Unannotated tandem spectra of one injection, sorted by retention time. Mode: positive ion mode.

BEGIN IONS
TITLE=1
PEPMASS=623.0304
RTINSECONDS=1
275.9320 13
287.9517 13
290.9221 24
309.9509 16
310.9967 19
351.9592 15
366.9687 13
393.9699 21
413.9793 13
455.9868 26
457.9815 16
475.9874 43
477.9894 37
540.0066 92
558.0129 45
559.0128 17
620.9850 14
623.0297 100
END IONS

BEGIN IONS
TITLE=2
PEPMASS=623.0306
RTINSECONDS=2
247.9365 14
307.9627 16
309.9600 15
331.9553 15
333.9455 13
351.9580 20
353.9609 16
393.9719 23
413.9727 25
415.9666 22
416.9581 16
455.9903 16
456.0777 14
475.9933 17
477.9890 35
540.0057 100
558.0175 51
623.0312 95
END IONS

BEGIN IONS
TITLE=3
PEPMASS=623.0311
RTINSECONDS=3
289.9405 26
331.9555 18
353.9543 16
373.9673 13
393.9689 26
413.9780 17
414.9644 10
415.9717 21
455.9842 21
457.9875 12
475.9946 22
477.9888 29
540.0080 86
541.0126 12
558.0115 41
559.0279 11
602.0356 10
623.0311 100
END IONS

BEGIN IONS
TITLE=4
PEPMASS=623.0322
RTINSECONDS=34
212.0934 16
269.9384 14
289.9393 17
333.9474 16
349.9591 17
351.9595 17
353.9481 14
393.9671 23
411.9836 14
415.9643 21
455.9879 27
477.9865 31
539.9990 74
541.0114 15
558.0168 27
558.0974 18
559.0111 16
623.0332 100
END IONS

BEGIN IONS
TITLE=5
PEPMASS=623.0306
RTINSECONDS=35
225.9927 10
267.9369 11
329.9572 11
331.9531 14
351.9568 10
353.9597 10
393.9655 11
395.9691 12
413.9782 21
415.9738 11
455.9892 25
457.9799 13
475.9970 17
476.9857 12
477.9831 19
540.0074 70
558.0112 20
623.0281 100
END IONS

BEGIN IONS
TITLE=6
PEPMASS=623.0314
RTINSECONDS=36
232.9213 13
264.1598 12
290.9281 13
373.9679 14
384.9713 14
391.9648 15
393.9701 24
413.9723 14
415.9777 12
455.9896 20
475.9976 15
477.9940 25
478.9879 13
540.0101 83
541.0133 23
558.0163 32
559.0087 17
623.0314 100
END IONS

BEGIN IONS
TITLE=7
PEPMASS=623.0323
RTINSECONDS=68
150.0162 10
168.0015 19
204.9748 11
205.9750 11
215.1384 10
247.9310 11
288.9271 10
371.9681 13
373.9650 18
393.9667 32
412.0508 10
413.9738 20
455.9860 15
477.9924 50
540.0068 100
558.0159 50
602.0383 10
623.0303 96
END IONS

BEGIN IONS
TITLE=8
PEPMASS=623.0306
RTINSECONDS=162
99.9997 11
125.9925 12
274.9367 14
290.0035 11
317.9282 11
331.9514 23
393.9691 41
413.9718 15
416.9500 13
455.9894 29
475.9987 20
476.9601 18
477.8852 11
477.9866 20
540.0060 100
558.0173 14
560.0279 12
623.0331 92
END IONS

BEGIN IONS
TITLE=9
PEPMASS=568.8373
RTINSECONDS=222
87.1026 6
132.1014 7
133.0654 6
156.0779 6
186.1172 9
207.1110 6
213.0843 15
226.1214 6
230.1147 100
230.1503 7
231.1163 20
339.2008 9
339.9426 6
348.2057 6
356.2194 8
445.7237 7
542.3801 6
567.3012 8
END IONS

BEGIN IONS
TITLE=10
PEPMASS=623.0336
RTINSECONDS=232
125.9952 14
158.0811 11
287.9396 11
309.9511 19
331.9544 37
351.9595 12
393.9685 19
394.9779 13
413.9835 18
432.9992 18
446.0346 11
475.9978 15
477.9918 43
540.0049 93
558.0201 13
559.0173 17
620.8275 11
623.0302 100
END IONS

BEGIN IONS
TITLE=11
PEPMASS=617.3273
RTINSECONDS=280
115.0373 93
137.1058 69
196.0750 70
258.9170 81
388.2003 67
413.2508 74
417.2570 79
420.9684 78
443.0128 70
447.0302 90
472.9400 81
480.7843 86
486.9804 79
494.9527 75
500.2561 85
539.9953 100
540.0312 73
563.1018 74
END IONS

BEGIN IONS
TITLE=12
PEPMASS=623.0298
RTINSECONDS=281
125.9944 13
168.0044 17
204.9799 15
228.9673 17
250.0006 12
319.0603 13
329.9530 17
393.9672 15
413.9803 14
433.9760 15
455.9873 28
475.9959 44
477.9898 42
478.9891 21
520.0088 17
540.0073 80
558.0172 28
623.0319 100
END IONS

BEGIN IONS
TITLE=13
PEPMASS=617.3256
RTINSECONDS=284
101.9915 73
136.0766 100
173.0950 78
271.2077 74
274.0929 66
313.1897 79
354.8510 78
401.2445 85
416.2262 74
468.3131 82
471.3249 67
488.8333 74
497.9778 75
509.1070 71
558.1127 66
580.8867 74
585.2355 69
615.2974 95
END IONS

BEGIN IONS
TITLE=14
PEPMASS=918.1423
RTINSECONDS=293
182.0825 76
195.7690 85
209.1112 58
283.1144 86
326.1655 65
527.2806 70
550.7272 62
553.2819 66
565.2836 74
579.1685 70
640.7426 66
644.0023 65
717.0311 68
737.2336 100
756.8142 65
797.3289 69
808.9677 66
840.9566 72
END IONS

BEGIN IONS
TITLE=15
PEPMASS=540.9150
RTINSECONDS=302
153.0018 16
157.1577 12
200.9543 16
202.9548 36
210.0677 48
274.0309 17
352.9485 69
353.9507 17
354.9451 52
355.9524 15
379.0334 69
380.0362 38
381.0317 100
382.0331 21
382.8065 13
442.9257 14
538.9136 23
540.9138 30
END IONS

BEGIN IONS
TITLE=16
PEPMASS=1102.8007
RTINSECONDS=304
193.0858 12
245.0592 11
427.1700 10
484.9382 11
507.2965 11
540.9141 23
541.0293 16
542.9139 25
545.9323 12
560.8949 27
562.8978 100
563.9043 26
564.8958 63
565.8894 16
566.9035 23
567.8903 10
669.9089 10
826.9604 12
END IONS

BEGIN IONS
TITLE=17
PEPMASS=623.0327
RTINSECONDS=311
98.9887 15
105.9888 15
243.9560 18
268.9930 15
285.1718 16
310.9355 15
331.9523 21
393.9735 17
415.9729 16
455.9826 26
457.9781 15
477.9887 54
540.0100 96
541.0052 24
558.0189 44
559.0670 15
560.0215 14
623.0321 100
END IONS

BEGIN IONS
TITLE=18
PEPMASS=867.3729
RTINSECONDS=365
151.0040 4
361.1544 4
380.2589 4
434.2282 4
437.1953 8
437.3197 4
438.1949 6
448.2326 4
452.6667 4
453.1680 100
453.2550 4
454.1699 42
455.1640 14
456.1643 5
457.2841 4
543.1441 4
557.6193 3
654.9996 4
END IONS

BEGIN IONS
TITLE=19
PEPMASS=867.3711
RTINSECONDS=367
190.1250 4
229.0454 3
276.9766 3
307.1296 3
367.1289 4
385.3305 5
406.1489 4
437.1937 17
438.1980 6
453.1674 100
453.2280 3
453.2708 5
454.1690 21
455.1674 14
456.1638 4
456.4982 4
555.1859 4
565.0276 4
END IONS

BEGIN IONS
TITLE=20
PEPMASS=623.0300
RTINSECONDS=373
119.1065 20
265.9487 19
287.9510 30
291.9372 18
351.9548 31
361.2793 21
393.9731 43
395.9641 18
413.9719 22
415.9719 19
455.9850 40
475.9921 29
477.9915 36
521.0485 18
540.0076 100
558.0107 31
591.0395 19
623.0336 91
END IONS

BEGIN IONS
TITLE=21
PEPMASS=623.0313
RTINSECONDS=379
117.0715 16
133.1039 16
168.0119 16
203.0187 17
224.1499 16
289.9452 22
291.9449 20
393.9689 43
415.9683 18
416.9560 20
435.9737 18
455.9879 35
475.9947 29
477.9909 43
478.9892 17
540.0059 65
558.0120 41
623.0306 100
END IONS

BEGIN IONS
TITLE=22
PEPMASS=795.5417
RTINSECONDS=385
140.0706 17
151.0357 13
291.2050 15
367.1479 15
417.1307 17
430.8670 12
435.1192 14
446.2483 14
452.1762 16
483.2453 14
483.2802 16
550.2972 13
571.8712 12
593.3467 13
593.3806 16
618.9857 13
672.9783 14
795.5383 100
END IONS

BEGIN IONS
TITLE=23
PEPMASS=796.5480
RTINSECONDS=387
117.0931 23
162.9973 24
166.9830 27
234.1488 32
241.0242 23
281.0741 23
286.9884 24
361.9218 26
371.1659 23
392.1305 26
427.0220 28
431.2428 29
611.2509 38
612.2619 41
633.1513 26
678.2644 28
703.2944 34
796.5598 100
END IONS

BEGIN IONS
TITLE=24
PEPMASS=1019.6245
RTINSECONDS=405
104.1060 7
105.1104 7
184.0717 7
255.2481 6
459.4800 7
460.2450 12
465.4734 7
478.3254 11
491.2926 8
491.8567 6
495.8944 6
496.3384 100
497.3440 22
498.2517 6
518.3187 16
519.3175 10
649.1921 8
830.3528 6
END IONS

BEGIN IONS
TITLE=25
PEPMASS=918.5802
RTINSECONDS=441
310.3148 39
341.3065 48
342.3050 23
344.2206 21
400.3049 26
413.1815 20
421.2759 27
464.3123 31
481.2284 52
481.2614 22
482.2345 22
482.3251 100
483.3308 61
497.1746 23
504.3006 19
526.2853 22
732.1620 20
913.6003 21
END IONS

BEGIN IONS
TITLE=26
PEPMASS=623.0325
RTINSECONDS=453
184.0862 17
254.9341 19
265.2662 28
287.2028 18
290.9283 18
351.9607 17
383.3316 17
391.9732 29
393.9698 23
413.9722 29
415.9658 36
456.0044 22
475.9992 33
477.9920 33
539.9986 100
541.0001 31
558.0236 23
623.0302 78
END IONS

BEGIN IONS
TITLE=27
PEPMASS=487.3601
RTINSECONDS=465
105.0718 8
109.1055 12
140.9401 9
175.1514 14
189.0740 11
243.0964 14
249.1526 16
257.1128 12
297.2368 9
309.2830 10
321.1692 9
352.2644 11
366.7939 10
386.2286 12
391.1195 17
461.2509 10
484.2686 9
487.3615 100
END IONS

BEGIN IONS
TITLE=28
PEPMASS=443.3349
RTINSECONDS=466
120.0846 13
142.0798 11
143.9841 13
164.9163 15
184.0753 14
188.9618 12
227.1599 17
247.1671 12
283.2608 17
284.2656 13
313.2105 13
340.3246 16
341.3219 16
368.2532 11
369.1846 14
429.1563 15
440.4035 20
443.3354 100
END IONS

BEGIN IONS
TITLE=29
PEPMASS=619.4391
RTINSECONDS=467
89.0614 29
125.9912 24
184.0733 55
321.2433 35
331.9467 43
338.9536 25
391.9807 27
393.9627 24
416.9587 24
422.1883 24
455.9778 36
477.9922 51
538.0092 26
540.0071 100
558.0133 63
564.9991 27
602.0359 29
619.4354 66
END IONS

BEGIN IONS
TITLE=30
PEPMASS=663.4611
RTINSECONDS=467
95.0880 16
151.0772 16
184.0730 51
211.2116 21
213.0559 16
219.2044 16
239.1821 17
259.0350 18
287.0812 18
333.1886 19
390.1488 18
440.2010 17
521.4597 29
522.4830 21
551.3235 17
552.3181 28
649.1569 17
663.4601 100
END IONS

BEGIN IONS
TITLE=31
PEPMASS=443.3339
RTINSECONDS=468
86.1073 13
91.0648 13
145.0666 11
168.0892 14
169.1010 13
184.0672 11
278.2384 12
283.2660 22
284.2590 13
300.2946 14
310.9946 16
320.2612 15
338.2952 13
340.3227 12
341.3220 12
425.2777 13
441.3654 12
443.3341 100
END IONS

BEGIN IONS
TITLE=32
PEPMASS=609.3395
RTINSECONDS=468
119.0001 7
137.0917 7
187.9903 7
198.9775 7
222.1278 7
248.8043 6
258.8143 7
262.0801 6
299.2793 7
308.2593 7
308.9123 7
325.0459 6
367.2278 8
428.1686 6
467.3748 9
470.3842 7
566.2946 7
609.3401 100
END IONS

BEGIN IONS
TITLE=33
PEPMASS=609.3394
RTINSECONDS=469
109.1014 7
130.0554 5
155.1035 7
158.9594 7
164.9138 5
184.0721 5
264.1761 7
280.9008 7
281.0907 7
304.8174 8
321.2617 6
322.1602 6
343.2491 6
425.3968 6
439.2216 7
467.3845 5
468.3681 6
609.3388 100
END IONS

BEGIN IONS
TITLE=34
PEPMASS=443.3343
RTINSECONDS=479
83.0889 10
155.0069 8
219.1573 7
231.2074 7
284.9464 8
287.2833 6
289.1123 11
334.3507 10
338.3792 8
350.7250 9
364.2853 8
385.1860 6
395.1118 7
401.3835 7
405.3399 9
427.3093 10
440.3261 9
443.3351 100
END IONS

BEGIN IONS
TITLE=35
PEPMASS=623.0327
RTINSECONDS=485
206.9807 16
224.8769 17
224.9902 18
264.2652 27
314.3447 16
349.9714 22
393.2927 16
393.9744 32
415.9680 36
455.9906 28
457.9862 18
475.9869 35
477.9999 20
540.0099 93
558.0141 30
558.0496 26
570.9499 18
623.0297 100
END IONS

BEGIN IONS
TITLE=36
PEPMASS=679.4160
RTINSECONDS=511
125.1358 11
149.0609 10
184.0732 20
186.0763 9
211.1364 10
270.1705 10
323.1756 13
325.1819 13
325.2249 10
325.2715 9
348.0755 8
353.2681 10
495.2667 14
551.3322 12
560.4012 9
676.0962 9
677.4046 10
679.4181 100
END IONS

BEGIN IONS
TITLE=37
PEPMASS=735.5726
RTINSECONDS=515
151.1506 7
162.0900 7
183.1192 7
184.0751 70
185.0743 11
204.0880 7
205.0462 7
294.0513 9
340.3166 7
353.2574 7
379.2815 100
379.3525 7
380.2872 26
381.2831 7
412.2247 7
591.5308 8
608.3936 8
628.5529 7
END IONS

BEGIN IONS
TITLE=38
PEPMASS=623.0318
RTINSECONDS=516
125.0758 34
138.0803 35
138.9084 34
184.0725 45
243.9492 33
311.9663 35
333.9640 35
338.0976 35
351.9623 37
393.9665 37
395.9678 70
433.9736 34
455.9823 39
457.9856 52
540.0035 90
558.0237 50
577.1311 38
623.0358 100
END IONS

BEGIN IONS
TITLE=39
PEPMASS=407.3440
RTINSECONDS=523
86.0964 15
86.1093 15
89.0578 14
137.0942 12
171.0195 13
182.1281 16
184.0734 32
185.0855 15
222.2822 13
240.1087 13
264.2658 64
279.0849 12
292.3462 13
299.2968 12
349.2342 13
390.3496 12
405.3410 13
407.3423 100
END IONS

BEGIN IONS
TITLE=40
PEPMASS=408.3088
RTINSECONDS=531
75.9108 25
94.0346 25
121.0866 30
122.0598 24
124.0753 25
182.0865 27
183.0842 20
184.0734 100
185.0800 24
192.1340 25
195.0953 37
197.1061 24
206.1464 28
250.1883 51
264.2630 46
328.2291 25
343.1977 23
406.3472 23
END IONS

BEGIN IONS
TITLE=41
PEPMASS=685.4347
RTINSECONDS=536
93.0158 9
121.1108 7
184.0738 21
185.0716 6
242.2847 10
246.1684 7
263.2403 6
275.1241 9
280.2585 8
288.0626 7
353.2886 6
397.3322 7
484.2253 7
496.2658 11
521.4482 6
547.4656 19
637.4156 7
685.4360 100
END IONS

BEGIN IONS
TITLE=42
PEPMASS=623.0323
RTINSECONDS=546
137.0707 24
155.1108 20
184.0776 32
200.8605 19
241.1815 18
264.2643 32
282.2729 17
393.9664 27
415.9847 32
435.9861 20
455.9803 18
457.9813 19
475.9858 31
477.9922 45
540.0048 63
541.0027 22
558.0196 61
623.0270 100
END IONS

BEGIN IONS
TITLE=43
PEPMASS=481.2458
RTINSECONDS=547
99.0814 14
107.0863 14
125.0936 17
125.1292 10
130.0734 14
132.1035 11
135.1158 13
162.1404 14
170.9698 13
215.0509 14
275.0946 12
310.1011 12
313.2948 11
326.2976 13
355.1014 10
425.1841 22
479.3767 11
481.2440 100
END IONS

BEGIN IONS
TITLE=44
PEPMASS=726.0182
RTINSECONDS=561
101.0980 11
117.0908 50
118.1040 19
186.0791 15
186.1247 48
194.9962 13
197.1116 12
215.1472 23
233.1749 18
273.6978 13
314.2985 12
549.5046 12
567.3120 12
607.3959 17
685.4339 100
686.4513 26
687.4402 13
722.6414 17
END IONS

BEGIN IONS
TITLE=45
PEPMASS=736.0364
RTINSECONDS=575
79.0602 17
87.0469 13
99.0814 12
117.0911 49
146.1105 40
175.1348 49
184.0734 100
186.0792 12
204.1504 13
233.1745 22
242.2849 14
270.7461 14
279.1178 13
291.2016 12
591.5417 25
592.5296 22
593.5359 19
732.5522 18
END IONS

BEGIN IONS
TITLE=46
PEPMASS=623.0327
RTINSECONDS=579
242.2883 27
264.2705 51
267.9407 22
269.9424 20
282.2741 22
331.9545 46
371.2351 20
393.9757 25
413.9769 68
415.9830 18
455.9889 18
469.3160 20
475.9885 36
477.9876 64
540.0074 83
558.0189 100
621.4200 31
623.0330 77
END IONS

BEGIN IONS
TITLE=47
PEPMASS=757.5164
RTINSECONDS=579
74.1015 9
175.1340 9
184.0741 100
186.1309 9
215.1424 16
233.1781 14
244.1701 10
265.2663 10
273.1788 8
302.7146 8
365.2538 9
425.2700 11
447.2932 8
602.9929 8
615.5095 9
617.5184 9
661.5943 20
757.5146 18
END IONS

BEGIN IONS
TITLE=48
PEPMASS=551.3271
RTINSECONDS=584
181.1396 9
186.9074 8
198.1011 9
216.1284 9
252.2684 12
253.2632 8
254.1396 8
263.2776 9
264.2682 37
265.2705 13
282.2681 10
371.2162 9
383.3085 9
510.2877 9
521.4212 9
526.5813 8
531.4689 8
551.3262 100
END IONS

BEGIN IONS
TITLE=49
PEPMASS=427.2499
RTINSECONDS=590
164.9849 62
179.0007 53
180.0008 29
180.9803 65
194.9970 80
196.9797 27
197.0107 82
198.9932 41
210.9912 52
213.0057 48
214.9856 67
215.9836 23
229.0011 100
247.0118 27
247.0606 23
265.0747 27
295.0805 27
427.2519 48
END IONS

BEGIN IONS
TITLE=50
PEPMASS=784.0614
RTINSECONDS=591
99.0841 20
117.0902 41
157.1299 28
175.1352 20
183.8190 15
184.0741 100
186.1261 26
215.1463 22
216.8385 15
233.1736 42
244.1664 28
273.1828 20
302.2023 15
302.7068 15
425.3264 17
689.6468 20
781.5976 18
782.3783 18
END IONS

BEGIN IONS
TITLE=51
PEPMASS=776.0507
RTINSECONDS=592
97.0676 18
117.0933 76
157.1086 34
158.0908 18
175.1336 64
184.0754 100
186.1248 35
204.1532 19
209.1223 18
215.1455 43
222.1188 18
244.1665 19
247.1149 24
273.1850 18
293.2097 17
303.2089 16
628.5175 17
756.5939 17
END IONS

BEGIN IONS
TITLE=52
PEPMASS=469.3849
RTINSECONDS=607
129.0688 12
144.1009 10
219.0484 15
254.2507 14
270.2458 15
273.7603 13
277.1021 14
283.1740 15
287.1855 10
294.2658 11
302.0504 11
311.2947 15
385.3419 11
408.3429 13
437.2655 12
466.5376 34
467.3854 13
469.3857 100
END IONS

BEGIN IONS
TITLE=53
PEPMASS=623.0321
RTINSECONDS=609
252.2681 22
264.2677 100
265.2706 30
282.2786 45
291.9418 20
311.9488 14
393.9691 18
415.9756 15
475.9938 23
477.9860 27
540.0067 63
541.0011 15
558.0137 39
619.3824 16
620.3635 16
620.4057 14
621.3890 14
623.0305 64
END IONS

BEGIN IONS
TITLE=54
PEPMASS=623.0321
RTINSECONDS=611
95.0861 24
248.7697 13
251.2559 13
264.2675 100
265.2725 18
282.2804 22
308.2942 14
330.0176 16
351.9538 41
393.9746 33
415.9677 23
457.3393 14
477.9924 33
540.0090 53
540.9965 16
620.3621 24
621.4626 15
623.0356 52
END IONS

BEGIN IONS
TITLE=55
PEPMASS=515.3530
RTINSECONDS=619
217.1053 11
228.2308 9
251.0470 45
252.0493 10
253.0445 11
256.2624 12
265.3049 8
275.1436 9
295.7888 9
307.1106 46
308.1084 16
344.1484 9
363.1703 100
363.2308 16
364.1774 14
419.2356 15
475.3068 9
515.3514 34
END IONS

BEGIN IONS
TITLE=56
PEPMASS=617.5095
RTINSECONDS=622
133.0878 73
264.2710 60
282.2801 63
290.0051 48
324.2863 51
333.9653 60
338.3461 77
363.3106 52
393.9674 100
461.3394 64
477.9898 58
478.9676 54
560.0153 66
581.3697 65
614.5864 97
615.5034 53
615.5811 69
617.5045 95
END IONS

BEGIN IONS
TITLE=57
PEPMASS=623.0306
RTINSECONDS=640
75.0800 22
101.0560 25
264.2675 100
265.2734 43
282.2858 42
309.9612 24
331.9571 25
393.9777 31
477.9844 27
491.2926 24
511.2629 25
540.0068 58
549.2390 35
558.0150 31
573.3503 22
619.3737 25
620.3690 33
623.0316 89
END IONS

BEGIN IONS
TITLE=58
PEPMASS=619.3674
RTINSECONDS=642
51.9555 30
119.0869 26
126.0984 28
181.9509 30
254.9339 27
264.2702 100
264.9359 27
291.1881 26
291.9348 25
327.9950 26
413.9687 32
415.9757 35
455.9818 34
457.9901 27
540.0057 80
541.0122 43
558.0181 28
619.3635 90
END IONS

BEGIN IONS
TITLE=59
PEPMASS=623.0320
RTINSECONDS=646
125.0782 18
264.2719 100
264.3080 27
265.2769 38
269.9358 17
331.9527 20
341.2341 18
367.2396 17
397.7838 19
511.2565 17
540.0088 75
558.0148 19
569.4214 17
619.3569 25
620.3745 23
620.4510 21
621.4318 35
623.0323 54
END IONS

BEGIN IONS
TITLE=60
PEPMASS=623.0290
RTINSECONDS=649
149.1338 22
150.0260 23
230.1417 22
236.2431 40
253.2735 42
262.2540 22
264.2683 100
265.2736 33
282.2791 56
283.2913 21
332.9492 26
352.9548 22
535.3430 21
540.0086 78
619.3595 29
620.3683 45
621.4108 27
623.0267 83
END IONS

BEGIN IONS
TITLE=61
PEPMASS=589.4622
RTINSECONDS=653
206.9667 18
252.2627 14
255.1598 13
264.2788 16
308.3123 11
310.2701 14
310.3103 18
311.2583 14
334.2788 13
354.8178 12
390.2675 11
426.4026 12
447.2978 13
516.9555 12
535.4131 11
587.4498 11
587.5485 100
587.6769 13
END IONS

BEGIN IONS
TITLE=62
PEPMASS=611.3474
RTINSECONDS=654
135.1208 16
233.1677 16
237.1151 16
263.1933 15
283.2617 16
299.2937 15
313.1820 100
314.1845 59
325.2079 14
397.3721 19
432.4498 12
471.3299 14
550.2145 14
553.3882 79
553.4786 14
554.3959 43
555.4073 26
609.3409 65
END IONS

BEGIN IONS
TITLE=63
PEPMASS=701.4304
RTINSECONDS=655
87.0989 14
109.1221 13
119.0848 13
145.0835 16
184.0731 91
264.2684 62
313.1791 14
341.2010 13
370.2665 15
422.2417 14
520.5211 16
526.5351 14
585.3784 13
623.3806 17
641.5098 15
698.4371 13
699.4619 14
701.4308 100
END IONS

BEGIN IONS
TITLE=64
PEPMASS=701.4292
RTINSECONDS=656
87.0427 14
139.0796 17
166.1312 19
175.1318 16
184.0732 100
184.1050 17
233.1794 20
258.1654 17
264.2703 29
341.1899 16
361.1394 13
425.9546 14
555.9825 14
563.5040 18
605.5507 22
607.5408 14
698.4313 15
701.4309 61
END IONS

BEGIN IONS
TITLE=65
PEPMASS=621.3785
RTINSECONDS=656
251.2529 15
262.2508 15
264.2682 100
282.2794 33
313.1764 18
314.1837 17
345.2115 17
379.2983 19
455.9874 44
477.9945 20
494.0285 16
540.0085 26
553.3901 28
554.3849 19
558.0189 39
600.5008 16
618.6080 22
619.3640 66
END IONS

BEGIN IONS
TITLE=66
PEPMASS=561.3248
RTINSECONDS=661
151.0724 12
191.0773 12
192.0210 14
217.1990 12
242.2850 13
264.2670 14
265.2531 12
282.2805 25
310.3079 40
327.3361 16
377.4075 14
515.3036 16
558.4225 12
559.2590 12
559.3826 52
559.4423 15
559.5108 100
561.3268 57
END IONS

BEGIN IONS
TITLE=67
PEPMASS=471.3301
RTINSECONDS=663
184.8910 7
225.0769 12
238.1109 9
250.2900 12
289.0047 12
314.2181 8
328.7772 10
331.8082 9
363.1752 6
363.8460 14
365.7367 16
411.3217 7
417.2938 8
466.0750 7
468.8471 9
469.3187 8
469.3939 6
471.3336 100
END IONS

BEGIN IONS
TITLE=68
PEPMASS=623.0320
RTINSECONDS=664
124.1198 40
125.9892 55
252.2661 51
264.2686 100
265.2724 36
270.9854 36
283.2616 35
371.1051 39
455.9917 37
540.0110 91
558.0016 37
558.0475 35
618.9126 40
620.3755 46
621.3698 39
621.3849 39
621.4221 49
623.0305 69
END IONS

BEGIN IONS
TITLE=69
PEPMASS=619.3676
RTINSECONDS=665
83.0890 20
187.0869 20
231.1172 21
262.2448 23
264.2698 64
265.2798 25
282.2810 34
313.1793 21
375.2755 23
375.9574 23
477.9885 31
540.0075 32
573.3659 21
616.1513 21
616.5718 48
617.3410 21
617.5706 29
619.3701 100
END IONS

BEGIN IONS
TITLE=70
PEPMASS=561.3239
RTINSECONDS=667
158.9596 12
264.2748 14
282.2778 55
295.1532 14
304.8970 14
309.3246 16
327.3364 28
360.3199 14
372.1697 12
434.3938 13
489.7958 12
515.3231 19
516.3356 13
523.9152 16
536.8616 14
559.3786 50
559.5152 100
561.3303 62
END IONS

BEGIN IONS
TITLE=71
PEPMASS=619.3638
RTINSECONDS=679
235.2356 17
249.9875 19
252.2670 33
262.2553 46
263.2537 17
264.2703 47
265.2714 31
280.2634 18
282.2858 50
353.9634 18
361.2711 19
393.9782 27
477.9847 29
478.7412 18
540.0168 22
558.0203 21
617.5399 20
619.3586 100
END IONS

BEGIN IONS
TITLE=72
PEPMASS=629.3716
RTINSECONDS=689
96.9247 9
115.0755 8
117.0930 7
229.1535 7
252.0568 8
286.1522 8
314.2772 9
315.2435 7
317.2115 7
497.3916 9
571.4905 8
587.7860 8
593.5109 7
611.0090 7
626.5055 8
626.6150 7
627.5707 7
629.3731 100
END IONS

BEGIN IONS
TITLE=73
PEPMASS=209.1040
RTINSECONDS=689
78.0384 9
80.9502 11
81.0443 9
83.0641 16
91.0572 11
102.9310 14
106.0377 10
107.0611 14
109.0443 13
124.0907 9
125.0891 12
148.0892 11
150.0679 100
151.0694 12
161.0992 13
164.1080 11
168.0711 9
171.0894 10
END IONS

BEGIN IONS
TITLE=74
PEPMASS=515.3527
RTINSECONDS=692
83.0470 15
97.0987 13
123.0431 12
135.0070 14
219.0568 15
219.8755 14
231.0588 11
252.9566 12
256.2648 54
361.3122 14
381.8011 11
383.2758 12
461.3643 12
469.2412 12
469.3114 20
512.5018 14
513.4112 12
515.3549 100
END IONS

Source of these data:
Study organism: Homo sapiens
Acquired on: maXis
Study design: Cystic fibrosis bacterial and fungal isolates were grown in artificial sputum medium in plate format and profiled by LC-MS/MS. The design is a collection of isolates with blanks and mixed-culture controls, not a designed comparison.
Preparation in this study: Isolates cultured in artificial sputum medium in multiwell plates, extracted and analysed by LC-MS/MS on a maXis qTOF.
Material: culture
Medium: artificial sputum medium
Study: CF Strains ASM Media
MassIVE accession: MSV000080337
